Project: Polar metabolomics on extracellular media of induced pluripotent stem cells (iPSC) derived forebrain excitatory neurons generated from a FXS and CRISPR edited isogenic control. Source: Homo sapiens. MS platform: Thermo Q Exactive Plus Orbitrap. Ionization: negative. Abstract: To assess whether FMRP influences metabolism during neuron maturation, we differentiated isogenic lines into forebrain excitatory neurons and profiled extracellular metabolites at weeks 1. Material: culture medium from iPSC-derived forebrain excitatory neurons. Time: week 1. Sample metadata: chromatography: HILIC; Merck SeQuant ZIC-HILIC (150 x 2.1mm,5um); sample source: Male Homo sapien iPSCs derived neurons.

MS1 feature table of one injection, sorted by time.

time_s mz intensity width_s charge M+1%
354 221.067 3.8e4 7 - -
356 735.269 7.9e4 6 - -
356 548.195 5.6e4 9 - -
356 603.235 4.4e4 11 - -
357 130.101 1.4e5 7 - -
357 154.057 1.3e5 13 - -
357 79.955 9.2e4 11 - -
357 757.254 8.4e4 7 - -
357 204.079 7.4e4 14 - -
357 130.078 5.5e4 7 - -
357 276.100 3.6e4 4 - -
357 341.120 3.1e4 9 - -
359 215.093 1.2e5 10 - -
359 186.055 6.6e4 14 - -
359 140.985 6.2e4 73 - -
359 513.147 5.6e4 14 - -
359 135.049 4.1e4 19 - -
359 132.867 3.3e4 9 - -
360 448.180 2.3e5 40 - -
360 76.003 1.6e5 9 - -
360 150.039 1.0e5 16 - -
360 227.104 9.8e4 10 - -
360 149.054 8.2e4 10 - -
360 141.066 7.5e4 52 - -
360 120.995 6.5e4 36 - -
360 123.030 6.0e4 9 - -
360 159.092 5.9e4 11 - -
360 239.068 5.9e4 9 - -
360 84.027 5.8e4 13 - -
360 100.003 5.7e4 37 - -
360 419.043 5.5e4 7 - -
360 157.076 5.1e4 14 - -
360 221.104 4.6e4 5 - -
360 271.095 4.6e4 13 - -
360 256.095 4.5e4 5 - -
360 254.116 4.2e4 6 - -
360 219.077 4.0e4 6 - -
360 270.100 3.9e4 4 - -
360 367.062 3.9e4 14 - -
360 299.126 3.8e4 4 - -
360 279.100 3.7e4 4 - -
360 234.100 3.7e4 6 - -
360 242.115 3.6e4 6 - -
360 256.120 3.5e4 4 - -
360 248.079 3.4e4 9 - -
360 252.089 3.3e4 4 - -
360 284.127 3.3e4 9 - -
360 265.084 3.3e4 6 - -
360 245.116 3.2e4 4 - -
360 489.034 4.8e4 10 - -
360 579.208 3.8e4 11 - -
362 116.049 2.6e5 17 - -
362 142.065 9.6e4 17 - -
362 723.245 4.9e4 6 - -
362 130.929 4.5e4 33 - -
362 406.903 3.1e4 10 - -
363 117.019 9.0e4 4 - -
363 689.236 7.2e4 9 - -
363 139.006 6.2e4 30 - -
363 151.039 5.7e4 26 - -
363 72.008 4.8e4 17 - -
363 383.057 4.8e4 16 - -
363 94.037 4.7e4 19 - -
363 485.146 4.1e4 14 - -
363 144.066 4.0e4 6 - -
363 416.098 4.8e4 19 1 17
364 414.171 9.8e4 12 1 23
364 377.048 6.2e4 9 - -
364 226.068 4.9e4 13 - -
364 187.098 4.0e4 7 - -
364 407.172 3.4e4 10 - -
364 217.062 3.4e4 7 - -
364 84.044 3.4e4 6 - -
365 429.155 2.3e5 10 1 26
365 674.252 3.1e4 10 1 35
366 146.045 1.2e5 16 - -
366 451.137 5.6e4 10 1 28
366 295.050 4.1e4 10 - -
366 124.990 4.1e4 12 - -
366 261.088 3.8e4 14 - -
366 259.040 3.7e4 14 - -
366 170.081 3.5e4 25 - -
367 158.060 1.7e5 26 - -
367 278.125 1.3e5 14 - -
367 103.039 4.6e4 13 - -
367 94.971 4.6e4 16 - -
369 265.057 1.0e5 13 1 15
369 288.060 7.2e4 10 - -
369 299.066 6.7e4 19 - -
369 90.932 3.3e4 9 - -
369 233.057 3.2e4 17 - -
369 392.126 3.1e4 13 1 17
370 144.045 1.9e5 40 - -
370 93.044 1.1e5 20 - -
370 164.065 4.6e4 9 - -
370 147.044 3.8e4 12 - -
370 192.077 3.2e4 7 - -
370 331.029 4.4e4 13 - -
372 157.086 3.7e4 13 - -
372 185.154 3.4e4 12 - -
373 174.055 5.3e4 27 - -
373 156.066 3.9e4 16 - -
373 203.013 3.2e4 10 - -
375 241.084 1.2e5 8 - -
375 176.057 1.1e5 30 - -
375 239.105 1.1e5 12 - -
375 229.084 1.0e5 7 - -
375 230.068 7.7e4 8 - -
375 122.024 7.5e4 40 - -
375 95.060 7.4e4 39 - -
375 92.032 7.1e4 26 - -
375 160.070 6.6e4 19 - -
375 207.088 6.3e4 14 - -
375 144.019 6.3e4 26 - -
375 121.059 6.2e4 35 - -
375 197.057 6.2e4 10 - -
375 170.071 6.1e4 9 - -
375 195.067 6.0e4 10 - -
375 178.072 5.9e4 4 - -
375 215.057 5.7e4 10 - -
375 123.066 5.6e4 14 - -
375 199.081 5.3e4 13 - -
375 254.105 5.1e4 8 - -
375 96.044 5.1e4 12 - -
375 186.041 5.1e4 10 - -
375 294.111 5.0e4 3 - -
375 124.039 4.8e4 12 - -
375 174.041 4.7e4 7 - -
375 187.098 4.6e4 6 - -
375 175.025 4.6e4 6 - -
375 106.048 4.4e4 13 - -
375 234.099 4.3e4 3 - -
375 296.127 4.0e4 12 - -
375 242.068 3.9e4 8 - -
375 233.068 3.8e4 4 - -
375 245.116 3.5e4 6 - -
375 77.968 3.3e4 17 - -
375 245.079 3.1e4 4 - -
376 117.020 1.8e5 9 - -
376 182.046 1.1e5 29 - -
376 162.030 1.0e5 42 - -
376 115.014 7.9e4 10 - -
376 117.045 7.9e4 40 - -
376 118.003 7.1e4 43 - -
376 108.044 6.5e4 39 - -
376 149.035 6.2e4 13 - -
376 106.036 5.9e4 16 - -
376 182.056 5.6e4 26 - -
376 176.065 4.6e4 7 - -
376 134.054 4.1e4 9 - -
377 182.963 7.1e4 108 - -
377 194.905 6.9e4 49 - -
377 78.966 3.1e4 9 - -
379 263.077 6.5e4 15 - -
379 122.966 5.8e4 20 - -
379 139.014 5.2e4 12 - -
379 136.014 5.0e4 20 - -
379 135.038 4.3e4 13 - -
379 199.098 3.8e4 14 - -
380 116.927 1.7e5 56 - -
380 243.062 5.2e4 21 - -
380 113.023 5.1e4 35 - -
380 262.908 3.0e4 13 - -
381 305.032 8.0e4 20 1 7
382 281.108 7.0e4 14 - -
382 168.049 6.4e4 50 - -
382 130.081 5.9e4 14 - -
382 130.091 5.3e4 7 - -
382 180.957 5.0e4 10 - -
382 137.103 4.8e4 7 - -
382 222.915 4.6e4 13 - -
382 129.018 4.4e4 14 - -
382 171.040 3.9e4 10 - -
382 147.044 3.2e4 6 - -
383 74.992 8.0e4 49 - -
383 156.942 6.3e4 20 - -
383 312.012 3.9e4 25 - -
383 234.872 3.5e4 13 - -
383 94.037 3.5e4 7 - -
385 162.959 1.6e5 27 - -
385 157.086 4.3e4 12 - -
385 127.075 3.1e4 14 - -
385 269.148 3.1e4 9 - -
385 94.971 3.0e4 6 - -
386 228.932 8.0e4 21 - -
386 154.086 6.1e4 63 - -
386 115.003 4.6e4 53 - -
386 96.044 4.2e4 12 - -
386 119.975 3.0e4 12 - -
386 268.925 2.9e4 12 - -
388 136.014 4.8e4 12 - -
388 84.019 3.9e4 7 - -
389 119.024 2.4e5 47 - -
389 117.020 2.1e5 13 - -
389 196.062 2.0e5 12 - -
389 156.056 2.0e5 30 - -
389 89.013 1.8e5 43 - -
389 174.066 1.8e5 40 - -
389 203.093 1.7e5 26 - -
389 211.073 1.6e5 10 - -
